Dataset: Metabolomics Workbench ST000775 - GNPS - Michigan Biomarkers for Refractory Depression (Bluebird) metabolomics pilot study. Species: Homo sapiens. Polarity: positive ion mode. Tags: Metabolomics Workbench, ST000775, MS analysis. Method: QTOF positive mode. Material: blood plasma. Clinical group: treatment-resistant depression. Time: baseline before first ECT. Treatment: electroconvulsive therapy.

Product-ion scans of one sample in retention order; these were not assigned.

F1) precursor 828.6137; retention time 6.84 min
DOMINANT (> 60 %): 828.6074
MINOR (5–25 %): 184.0731 770.6003

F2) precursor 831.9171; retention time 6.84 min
DOMINANT (> 60 %): 810.5970 811.6016
MAJOR (25–60 %): 184.0734
MINOR (5–25 %): 649.5168 773.5057 812.6033
TRACE (≤ 5 %): 185.0751 772.5699 773.5831 786.6058

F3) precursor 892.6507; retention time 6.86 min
DOMINANT (> 60 %): 834.5980
MINOR (5–25 %): 184.0733 892.6473

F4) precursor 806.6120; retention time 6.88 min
DOMINANT (> 60 %): 786.5988
MAJOR (25–60 %): 184.0735
TRACE (≤ 5 %): 748.5792 785.5934

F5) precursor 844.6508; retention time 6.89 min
DOMINANT (> 60 %): 786.5991
MINOR (5–25 %): 184.0737 844.6512

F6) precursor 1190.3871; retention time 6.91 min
DOMINANT (> 60 %): 786.5900 808.5759
MAJOR (25–60 %): 810.5959
MINOR (5–25 %): 184.0726 749.5061 760.5770 787.6010 809.5909 811.5998 1190.3741

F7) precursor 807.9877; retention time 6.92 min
DOMINANT (> 60 %): 786.5989 787.6030
MAJOR (25–60 %): 184.0744 788.6046
MINOR (5–25 %): 185.0767 625.5109 749.5109

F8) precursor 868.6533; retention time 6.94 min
DOMINANT (> 60 %): 810.6008
MINOR (5–25 %): 184.0744 868.6519

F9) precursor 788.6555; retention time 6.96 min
DOMINANT (> 60 %): 184.0743
MAJOR (25–60 %): 185.0768 186.0786
MINOR (5–25 %): 125.0010 786.0812
TRACE (≤ 5 %): 86.0982 525.3734 526.3779

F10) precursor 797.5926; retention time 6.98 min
DOMINANT (> 60 %): 184.0737 786.5978
MINOR (5–25 %): 185.0758 625.5159 749.5056 787.6016
TRACE (≤ 5 %): 603.5287 608.5693 788.6006 789.6072

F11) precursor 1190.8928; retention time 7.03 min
DOMINANT (> 60 %): 786.5980 808.5773
MAJOR (25–60 %): 787.6020 809.5842
MINOR (5–25 %): 184.0743 774.6004 775.6126 788.6079 810.5960
TRACE (≤ 5 %): 749.5096

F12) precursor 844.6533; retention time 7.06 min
DOMINANT (> 60 %): 786.5969
MINOR (5–25 %): 184.0737 844.6495

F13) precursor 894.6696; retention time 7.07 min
DOMINANT (> 60 %): 836.6140
MAJOR (25–60 %): 894.6594
MINOR (5–25 %): 184.0732

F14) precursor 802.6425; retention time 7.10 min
DOMINANT (> 60 %): 744.5850
MAJOR (25–60 %): 184.0735
MINOR (5–25 %): 774.6042 775.5888
TRACE (≤ 5 %): 185.0759 742.5599 775.6223 786.5897

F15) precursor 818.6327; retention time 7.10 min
DOMINANT (> 60 %): 184.0737 760.5800
MINOR (5–25 %): 633.5793 759.5333
TRACE (≤ 5 %): 550.3291 629.5527 635.5327

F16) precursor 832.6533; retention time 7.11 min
DOMINANT (> 60 %): 774.5984
MINOR (5–25 %): 184.0734 649.5152 773.5049
TRACE (≤ 5 %): 812.6147

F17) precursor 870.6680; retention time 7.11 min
DOMINANT (> 60 %): 812.6118
MINOR (5–25 %): 184.0742 870.6647

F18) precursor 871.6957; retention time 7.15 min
DOMINANT (> 60 %): 813.6176
MINOR (5–25 %): 184.0743 812.6154

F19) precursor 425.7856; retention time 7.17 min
DOMINANT (> 60 %): 345.2111
MINOR (5–25 %): 323.2304 425.7847
TRACE (≤ 5 %): 86.0998 125.0019 346.2142 363.2161

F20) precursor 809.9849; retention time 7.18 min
DOMINANT (> 60 %): 184.0737
MINOR (5–25 %): 616.1495 616.1764 750.5125 785.5793
TRACE (≤ 5 %): 616.2100 626.5161 626.5410 783.6203 807.6423

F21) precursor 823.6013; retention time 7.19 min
DOMINANT (> 60 %): 184.0740 812.6161
MINOR (5–25 %): 185.0775 651.5368 765.6136 775.5275 813.6232
TRACE (≤ 5 %): 640.5350 764.5353 764.6052

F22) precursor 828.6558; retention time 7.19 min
DOMINANT (> 60 %): 770.6027 828.6542
MINOR (5–25 %): 184.0732
TRACE (≤ 5 %): 768.5871

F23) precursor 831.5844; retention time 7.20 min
DOMINANT (> 60 %): 773.6245 831.5916
MINOR (5–25 %): 184.0735 528.3594
TRACE (≤ 5 %): 506.3552 528.3386 629.5410 772.5103 772.5564 772.5979

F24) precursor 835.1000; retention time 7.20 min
DOMINANT (> 60 %): 651.5334 775.5239 776.5254
MAJOR (25–60 %): 184.0748 652.5364
MINOR (5–25 %): 146.9815 629.5517 630.5583 832.9145 835.0877

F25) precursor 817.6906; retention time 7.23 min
DOMINANT (> 60 %): 759.6345
MAJOR (25–60 %): 184.0737
MINOR (5–25 %): 758.5176 759.5571

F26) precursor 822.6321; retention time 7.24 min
DOMINANT (> 60 %): 822.6314
MAJOR (25–60 %): 764.6062
MINOR (5–25 %): 184.0737 763.5956
TRACE (≤ 5 %): 185.0765 639.5344

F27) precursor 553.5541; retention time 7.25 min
DOMINANT (> 60 %): 535.5276
MAJOR (25–60 %): 264.2688 265.2719
MINOR (5–25 %): 252.2681 282.2794 283.2822 517.5187
TRACE (≤ 5 %): 253.2715 505.5179

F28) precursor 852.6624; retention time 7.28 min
DOMINANT (> 60 %): 794.6024
MINOR (5–25 %): 184.0727
TRACE (≤ 5 %): 792.5074

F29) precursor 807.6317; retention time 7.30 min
DOMINANT (> 60 %): 807.6295
MINOR (5–25 %): 624.5646 748.5575
TRACE (≤ 5 %): 184.0732 579.5323 720.5521 805.0356

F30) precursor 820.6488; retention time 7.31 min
DOMINANT (> 60 %): 762.5995
MINOR (5–25 %): 184.0738
TRACE (≤ 5 %): 761.5349

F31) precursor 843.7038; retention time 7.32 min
DOMINANT (> 60 %): 785.6504
MINOR (5–25 %): 184.0739 843.6998
TRACE (≤ 5 %): 785.5821

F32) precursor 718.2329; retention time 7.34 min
DOMINANT (> 60 %): 184.0730 577.5234
MAJOR (25–60 %): 577.5836

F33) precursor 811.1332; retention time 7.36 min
DOMINANT (> 60 %): 184.0741
MINOR (5–25 %): 793.6552
TRACE (≤ 5 %): 125.0004 627.5320 751.5236 752.5275 788.6130 809.0612

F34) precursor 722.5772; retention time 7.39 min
DOMINANT (> 60 %): 581.5407
MINOR (5–25 %): 579.5325 580.5354

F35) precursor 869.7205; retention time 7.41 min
DOMINANT (> 60 %): 811.6658
MINOR (5–25 %): 184.0738 869.7159
TRACE (≤ 5 %): 811.5848

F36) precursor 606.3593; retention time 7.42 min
DOMINANT (> 60 %): 279.1151 280.1184 335.1774 336.1814
MAJOR (25–60 %): 223.0528 271.2064 272.2094 550.2559
MINOR (5–25 %): 224.0561 494.1932

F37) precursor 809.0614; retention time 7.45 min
DOMINANT (> 60 %): 184.0733 749.5662
MAJOR (25–60 %): 625.5698
MINOR (5–25 %): 624.5790 625.5214 748.5639 750.5234 750.5728 751.5263 788.6149

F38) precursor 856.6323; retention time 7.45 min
DOMINANT (> 60 %): 856.6412
MINOR (5–25 %): 184.0735 798.6286
TRACE (≤ 5 %): 673.5171 796.6371 797.5159 797.6248 853.8904

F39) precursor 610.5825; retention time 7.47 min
DOMINANT (> 60 %): 610.5873
MAJOR (25–60 %): 575.4985
MINOR (5–25 %): 59.0635 313.2733 593.5186
TRACE (≤ 5 %): 337.2722 354.3492 575.4471 592.5734 593.5377

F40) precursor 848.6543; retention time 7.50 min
DOMINANT (> 60 %): 848.6521
MINOR (5–25 %): 184.0739 790.6219
TRACE (≤ 5 %): 789.6183 845.9442

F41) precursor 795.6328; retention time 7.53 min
DOMINANT (> 60 %): 795.6310
MAJOR (25–60 %): 736.5590
MINOR (5–25 %): 612.5671
TRACE (≤ 5 %): 184.0732 793.0794

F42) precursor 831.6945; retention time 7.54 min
DOMINANT (> 60 %): 773.6509 831.6921
MAJOR (25–60 %): 184.0737

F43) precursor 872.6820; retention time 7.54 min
DOMINANT (> 60 %): 814.6299
MAJOR (25–60 %): 872.6699
MINOR (5–25 %): 184.0736

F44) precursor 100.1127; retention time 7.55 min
DOMINANT (> 60 %): 55.0575 83.0879
MAJOR (25–60 %): 100.1147
MINOR (5–25 %): 53.0418
TRACE (≤ 5 %): 54.8959

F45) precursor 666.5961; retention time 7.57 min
DOMINANT (> 60 %): 666.6054
MAJOR (25–60 %): 100.1134
MINOR (5–25 %): 531.5461 549.5416 606.4285
TRACE (≤ 5 %): 83.0893 236.2311 237.2452 369.3582 606.4630

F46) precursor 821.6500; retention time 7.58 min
DOMINANT (> 60 %): 821.6462
MINOR (5–25 %): 638.5844 762.5731 763.5993
TRACE (≤ 5 %): 184.0733 819.0126

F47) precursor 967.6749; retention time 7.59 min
DOMINANT (> 60 %): 773.6489
MAJOR (25–60 %): 967.6799
MINOR (5–25 %): 184.0749

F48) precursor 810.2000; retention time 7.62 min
DOMINANT (> 60 %): 616.1772 810.2047
MAJOR (25–60 %): 184.0740
MINOR (5–25 %): 217.0191 615.4938 616.4990 627.5327 751.5231
TRACE (≤ 5 %): 605.5556 799.6680

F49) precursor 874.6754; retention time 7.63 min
DOMINANT (> 60 %): 874.6680
MINOR (5–25 %): 184.0739 441.2871 816.6436
TRACE (≤ 5 %): 387.2500 417.3729 423.2786 557.3807 815.6276 871.8499

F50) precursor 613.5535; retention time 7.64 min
DOMINANT (> 60 %): 578.5145 613.5497
MINOR (5–25 %): 313.2700 314.2773 315.2809 316.2867 339.2840 340.2865 356.0651 358.0698

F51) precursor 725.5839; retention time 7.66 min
DOMINANT (> 60 %): 725.5850
MAJOR (25–60 %): 665.4655
MINOR (5–25 %): 59.0620 608.3842 609.3753 665.5047 666.4940 667.4865
TRACE (≤ 5 %): 496.2614 497.2580

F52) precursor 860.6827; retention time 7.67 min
DOMINANT (> 60 %): 802.6277
MAJOR (25–60 %): 666.5137
MINOR (5–25 %): 184.0755 195.0354 665.5238 677.5516
TRACE (≤ 5 %): 196.0379 217.0175 665.4888 801.5400

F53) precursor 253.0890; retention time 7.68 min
DOMINANT (> 60 %): 116.9686 195.0363
MAJOR (25–60 %): 59.0629
MINOR (5–25 %): 134.9782 253.0878
TRACE (≤ 5 %): 88.9365 114.9510 152.9889

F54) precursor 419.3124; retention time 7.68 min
DOMINANT (> 60 %): 419.3121
MINOR (5–25 %): 127.1501 149.0220 162.9497 262.2665 314.9890 321.2104 410.3078
TRACE (≤ 5 %): 195.0304 275.1599

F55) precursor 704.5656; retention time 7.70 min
DOMINANT (> 60 %): 704.5654
MAJOR (25–60 %): 313.2745
MINOR (5–25 %): 184.0730 392.2844 563.5437
TRACE (≤ 5 %): 185.0732 312.2850 392.3080 436.2817 687.5610

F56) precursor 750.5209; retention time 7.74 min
DOMINANT (> 60 %): 750.5253
MINOR (5–25 %): 184.0728 551.3245 607.3949 663.4582
TRACE (≤ 5 %): 88.0760 495.2696 579.5436 609.5221 748.1345

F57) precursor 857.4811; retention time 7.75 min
DOMINANT (> 60 %): 799.6606 857.4771
MAJOR (25–60 %): 195.0357
MINOR (5–25 %): 184.0725
TRACE (≤ 5 %): 116.9673 798.6131

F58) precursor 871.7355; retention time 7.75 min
DOMINANT (> 60 %): 813.6814
MINOR (5–25 %): 184.0741 871.7343

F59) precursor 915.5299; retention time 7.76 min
DOMINANT (> 60 %): 721.5018
MAJOR (25–60 %): 253.0896
MINOR (5–25 %): 195.0356
TRACE (≤ 5 %): 59.0627 721.3966 813.6655 857.4745 857.6561

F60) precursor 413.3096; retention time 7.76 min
DOMINANT (> 60 %): 232.9847 293.0053 413.3129
MINOR (5–25 %): 148.8874 162.9461 250.9952 264.2688 311.0268 353.0236 404.3053

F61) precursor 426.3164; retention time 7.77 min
DOMINANT (> 60 %): 426.3201
MINOR (5–25 %): 162.9457 222.0193 264.2675 417.3157
TRACE (≤ 5 %): 180.9581 184.0776 240.0202 285.1931 417.3463

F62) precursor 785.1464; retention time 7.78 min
DOMINANT (> 60 %): 184.0732
MINOR (5–25 %): 185.0756 643.5857 782.0736
TRACE (≤ 5 %): 125.0026 726.5305 750.5972 767.6304 782.5571

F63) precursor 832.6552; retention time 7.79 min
DOMINANT (> 60 %): 774.6267 832.6581
MINOR (5–25 %): 184.0751
TRACE (≤ 5 %): 612.6133 630.6155 630.6492 649.4973 670.6285 773.5293 803.1191

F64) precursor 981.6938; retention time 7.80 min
DOMINANT (> 60 %): 787.6663
MINOR (5–25 %): 184.0738 981.6893

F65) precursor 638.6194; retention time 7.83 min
DOMINANT (> 60 %): 603.5253
MINOR (5–25 %): 337.2735 338.2774 339.2847 340.2929 341.2968 621.5358
TRACE (≤ 5 %): 601.5172 621.3096

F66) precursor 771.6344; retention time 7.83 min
DOMINANT (> 60 %): 630.6143 771.6287
MAJOR (25–60 %): 612.6036
MINOR (5–25 %): 264.2685 753.6183
TRACE (≤ 5 %): 184.0731 390.3707 710.5804

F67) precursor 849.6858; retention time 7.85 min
DOMINANT (> 60 %): 791.6310
MAJOR (25–60 %): 184.0737
MINOR (5–25 %): 185.0775 790.6176
TRACE (≤ 5 %): 652.6238 670.6370

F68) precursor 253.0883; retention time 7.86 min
DOMINANT (> 60 %): 116.9688 195.0367
MAJOR (25–60 %): 59.0634
MINOR (5–25 %): 134.9791 253.0898
TRACE (≤ 5 %): 88.9377 114.9521 152.9899

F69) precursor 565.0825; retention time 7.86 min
DOMINANT (> 60 %): 371.0556
MINOR (5–25 %): 195.0362 310.9970 329.0051 565.0778
TRACE (≤ 5 %): 116.9697 268.9513 353.0434

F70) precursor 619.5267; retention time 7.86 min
DOMINANT (> 60 %): 619.5220
MINOR (5–25 %): 337.2808 339.2865 601.5118 601.5450 601.5784
TRACE (≤ 5 %): 361.3154 425.4051 527.4906 545.4797

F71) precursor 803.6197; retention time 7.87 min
DOMINANT (> 60 %): 184.0735 760.5348
MAJOR (25–60 %): 662.5529
MINOR (5–25 %): 185.0773 745.6018 750.4675 782.0674 785.6587 787.6625 793.6754

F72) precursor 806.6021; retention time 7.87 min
DOMINANT (> 60 %): 806.5977
MINOR (5–25 %): 184.0736 361.2721 387.2881 446.3387 665.5853
TRACE (≤ 5 %): 415.3250 420.3239 484.2910 748.6136

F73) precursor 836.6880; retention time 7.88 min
DOMINANT (> 60 %): 777.5927
MAJOR (25–60 %): 653.5997
MINOR (5–25 %): 652.5981 776.5894
TRACE (≤ 5 %): 184.0742 833.9819

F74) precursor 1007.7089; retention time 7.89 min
DOMINANT (> 60 %): 813.6807
MINOR (5–25 %): 184.0736 1007.7056

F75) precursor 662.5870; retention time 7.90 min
DOMINANT (> 60 %): 339.2901 363.2884 627.5324 645.5421
MINOR (5–25 %): 289.2519 337.2726 365.3048
TRACE (≤ 5 %): 265.2560 271.2426 644.5941

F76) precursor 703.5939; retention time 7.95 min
DOMINANT (> 60 %): 703.5875
MINOR (5–25 %): 59.0629 184.0736
TRACE (≤ 5 %): 295.1965 369.3484 429.3706 429.3896 430.0932 643.4294

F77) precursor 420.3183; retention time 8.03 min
DOMINANT (> 60 %): 420.3193
MINOR (5–25 %): 149.0224 162.9494 264.2622 313.0019 321.2106 325.0461 385.3138 392.3156 411.3189

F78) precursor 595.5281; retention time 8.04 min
DOMINANT (> 60 %): 577.5700
MAJOR (25–60 %): 313.2735 339.2898 595.5256
MINOR (5–25 %): 236.2363 264.2684 265.2726 370.3552 559.5630
TRACE (≤ 5 %): 577.4883

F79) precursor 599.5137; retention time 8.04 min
DOMINANT (> 60 %): 599.5157
MINOR (5–25 %): 59.0628 313.2770 314.2834 564.5079
TRACE (≤ 5 %): 231.0996 325.2770 326.2788 581.5085 582.3543

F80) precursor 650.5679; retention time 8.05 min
DOMINANT (> 60 %): 615.5298
MAJOR (25–60 %): 339.2880 353.3024 650.5695
MINOR (5–25 %): 337.2740 351.2861 632.6039 633.5424
TRACE (≤ 5 %): 327.2892 617.5226

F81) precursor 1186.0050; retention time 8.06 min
DOMINANT (> 60 %): 617.5062
MAJOR (25–60 %): 591.4940 1186.0178

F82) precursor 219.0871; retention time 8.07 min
DOMINANT (> 60 %): 98.9761
MINOR (5–25 %): 158.9980 159.0337
TRACE (≤ 5 %): 54.9889 71.9528 116.9901 177.0103 177.0422 203.1457

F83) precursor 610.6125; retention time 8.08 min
DOMINANT (> 60 %): 575.4862 575.5121 610.6127
MAJOR (25–60 %): 311.2583 313.2738 337.2697 339.2935 369.3492
MINOR (5–25 %): 59.0633 236.2392

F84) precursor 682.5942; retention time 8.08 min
DOMINANT (> 60 %): 88.0764
MAJOR (25–60 %): 339.2916 603.5300 665.4647
MINOR (5–25 %): 496.2644 497.2707 609.3775 646.5919 664.6296 665.4403

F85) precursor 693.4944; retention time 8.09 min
DOMINANT (> 60 %): 321.2109 633.4763
MAJOR (25–60 %): 576.5784
MINOR (5–25 %): 236.2364 295.1932 313.2031 377.2383 499.4283 594.5752
TRACE (≤ 5 %): 339.2173

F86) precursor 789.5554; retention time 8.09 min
DOMINANT (> 60 %): 195.0366
MAJOR (25–60 %): 184.0732
MINOR (5–25 %): 116.9678
TRACE (≤ 5 %): 185.0751

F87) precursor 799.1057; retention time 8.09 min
DOMINANT (> 60 %): 411.0472
MAJOR (25–60 %): 217.0188 605.0758
MINOR (5–25 %): 799.1071
TRACE (≤ 5 %): 184.0730 393.0350 587.0666 780.6625

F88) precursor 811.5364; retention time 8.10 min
DOMINANT (> 60 %): 617.5125
MAJOR (25–60 %): 217.0180 793.6739
MINOR (5–25 %): 184.0732 262.2545 617.1822 631.6180
TRACE (≤ 5 %): 263.2560 613.6068 752.5875

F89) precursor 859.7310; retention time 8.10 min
DOMINANT (> 60 %): 801.6804
MAJOR (25–60 %): 859.7203
MINOR (5–25 %): 184.0730
TRACE (≤ 5 %): 640.5936

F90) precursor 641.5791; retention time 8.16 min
DOMINANT (> 60 %): 606.5441
MAJOR (25–60 %): 340.2928 341.2948 641.5771
MINOR (5–25 %): 339.2869 342.3002 624.5575
TRACE (≤ 5 %): 195.0359 371.0579 604.5428

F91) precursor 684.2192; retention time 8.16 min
DOMINANT (> 60 %): 341.0188 429.0891
MAJOR (25–60 %): 355.0682
MINOR (5–25 %): 207.0319 221.0854 267.0003 281.0527 295.1005 400.9852
TRACE (≤ 5 %): 147.0658

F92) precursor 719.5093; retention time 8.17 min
DOMINANT (> 60 %): 321.2116 602.5850 659.4899
MAJOR (25–60 %): 620.6017
MINOR (5–25 %): 262.2528 319.1953 339.2227 377.2389 584.5767
TRACE (≤ 5 %): 584.5578

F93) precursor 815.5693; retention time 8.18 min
DOMINANT (> 60 %): 184.0741 195.0363
MINOR (5–25 %): 815.5790
TRACE (≤ 5 %): 116.9689 185.0761 797.6852

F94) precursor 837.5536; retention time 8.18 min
DOMINANT (> 60 %): 643.5267
MAJOR (25–60 %): 217.0183
MINOR (5–25 %): 654.6172 778.6034

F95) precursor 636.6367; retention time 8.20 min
DOMINANT (> 60 %): 636.6384
MAJOR (25–60 %): 601.5204
MINOR (5–25 %): 59.0628 337.2722 339.2907 430.3737 618.6158
TRACE (≤ 5 %): 264.2653 619.5181 619.5579

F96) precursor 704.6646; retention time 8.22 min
DOMINANT (> 60 %): 704.6613
MINOR (5–25 %): 59.0628
TRACE (≤ 5 %): 184.0746 185.0738 370.3562 510.3169 628.5964 668.6002 702.4431

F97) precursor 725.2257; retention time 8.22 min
DOMINANT (> 60 %): 427.0135 621.0479 643.5173 725.2210
MAJOR (25–60 %): 603.0194 621.0250 643.5396
MINOR (5–25 %): 59.0615 603.0389 665.0280

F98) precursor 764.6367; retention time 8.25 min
DOMINANT (> 60 %): 764.6260
MAJOR (25–60 %): 579.5313
MINOR (5–25 %): 465.3510 467.3742 491.3710 575.4962 623.5040
TRACE (≤ 5 %): 184.0741 493.3818 603.5343

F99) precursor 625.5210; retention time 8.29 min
DOMINANT (> 60 %): 59.0623 195.0359 237.0825 431.1157
MAJOR (25–60 %): 221.0808 371.0712 372.0652 543.3243 590.5231
MINOR (5–25 %): 207.0330

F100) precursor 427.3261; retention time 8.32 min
DOMINANT (> 60 %): 427.3277
MAJOR (25–60 %): 418.3198
MINOR (5–25 %): 162.9479 222.0205 264.2661
TRACE (≤ 5 %): 136.9322 232.9836 324.3418 406.3365 406.3593

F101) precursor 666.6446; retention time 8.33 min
DOMINANT (> 60 %): 666.6455
MINOR (5–25 %): 59.0625 337.2749 369.3445 631.5616 648.6249
TRACE (≤ 5 %): 282.2804 311.2976 340.2927 649.5703

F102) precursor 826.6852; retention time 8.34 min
DOMINANT (> 60 %): 815.6982
MAJOR (25–60 %): 184.0735 778.6067
MINOR (5–25 %): 654.6106 816.7016

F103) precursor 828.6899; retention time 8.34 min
DOMINANT (> 60 %): 828.6846
MINOR (5–25 %): 184.0737 648.6237 810.6794
TRACE (≤ 5 %): 195.0357 264.2676 630.6138 632.6357 815.7006 817.6976

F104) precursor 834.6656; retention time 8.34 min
DOMINANT (> 60 %): 834.6597
MINOR (5–25 %): 361.2730 474.3687 693.6132
TRACE (≤ 5 %): 184.0728 484.2814 614.6266 632.6346 776.6404 805.1401

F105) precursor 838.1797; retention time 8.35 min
DOMINANT (> 60 %): 654.6144 778.6069 779.6075
MAJOR (25–60 %): 655.6114
MINOR (5–25 %): 838.1830
TRACE (≤ 5 %): 146.9834 776.1031 835.9979

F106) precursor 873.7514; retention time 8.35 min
DOMINANT (> 60 %): 815.6977
MINOR (5–25 %): 184.0726 873.7446

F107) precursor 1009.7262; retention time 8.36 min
DOMINANT (> 60 %): 815.6981
MAJOR (25–60 %): 1009.7269
MINOR (5–25 %): 184.0741

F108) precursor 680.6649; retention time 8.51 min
DOMINANT (> 60 %): 680.6632
MINOR (5–25 %): 59.0628 607.3921 663.4528
TRACE (≤ 5 %): 381.3009 383.3141 491.4106 495.2644 551.3275 604.6010

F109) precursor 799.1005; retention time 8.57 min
DOMINANT (> 60 %): 411.0474
MAJOR (25–60 %): 217.0185 605.0708
MINOR (5–25 %): 587.0610 799.1031
TRACE (≤ 5 %): 393.0371 781.0861

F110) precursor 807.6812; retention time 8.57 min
DOMINANT (> 60 %): 807.6760
MINOR (5–25 %): 184.0740 747.5905
TRACE (≤ 5 %): 59.0633 645.5537 670.5789 744.4518 745.5323 748.5624 748.6090

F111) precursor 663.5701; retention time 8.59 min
DOMINANT (> 60 %): 369.3486 663.5671
MINOR (5–25 %): 277.2140 295.2253 383.1403 477.4429 495.2583 495.2857 551.3303 607.3909

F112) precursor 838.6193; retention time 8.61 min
DOMINANT (> 60 %): 644.5923
MAJOR (25–60 %): 779.6026
MINOR (5–25 %): 184.0725 217.0177 655.6158 761.4917 761.5243 773.5336 779.6547 791.5647

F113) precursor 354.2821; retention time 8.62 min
DOMINANT (> 60 %): 354.2851
MAJOR (25–60 %): 103.0753 175.1328
MINOR (5–25 %): 59.0514 87.0438 233.9915 294.0029
TRACE (≤ 5 %): 101.0985 273.2773 319.1943

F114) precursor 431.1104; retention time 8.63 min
DOMINANT (> 60 %): 195.0363 237.0821
MINOR (5–25 %): 116.9683 431.1162
TRACE (≤ 5 %): 134.9798

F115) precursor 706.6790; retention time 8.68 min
DOMINANT (> 60 %): 706.6806
MINOR (5–25 %): 59.0627 333.2824 407.3140 409.3313 601.5207 689.5698
TRACE (≤ 5 %): 339.2899 411.3461 671.5616

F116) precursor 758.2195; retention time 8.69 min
DOMINANT (> 60 %): 758.2198
MINOR (5–25 %): 184.0727 281.0501 341.0190 355.0718 415.0357 429.0890 503.1079
TRACE (≤ 5 %): 147.0664 221.0831

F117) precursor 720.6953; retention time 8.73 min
DOMINANT (> 60 %): 720.6940
MINOR (5–25 %): 59.0627 369.3507 579.5328 703.5662
TRACE (≤ 5 %): 317.2103 621.6152 633.6441 644.6105 644.6384

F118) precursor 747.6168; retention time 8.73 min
DOMINANT (> 60 %): 747.6123
MAJOR (25–60 %): 370.3533
MINOR (5–25 %): 59.0626 369.3521 630.6062 648.6341
TRACE (≤ 5 %): 606.5712 630.6393 648.6112 712.5670
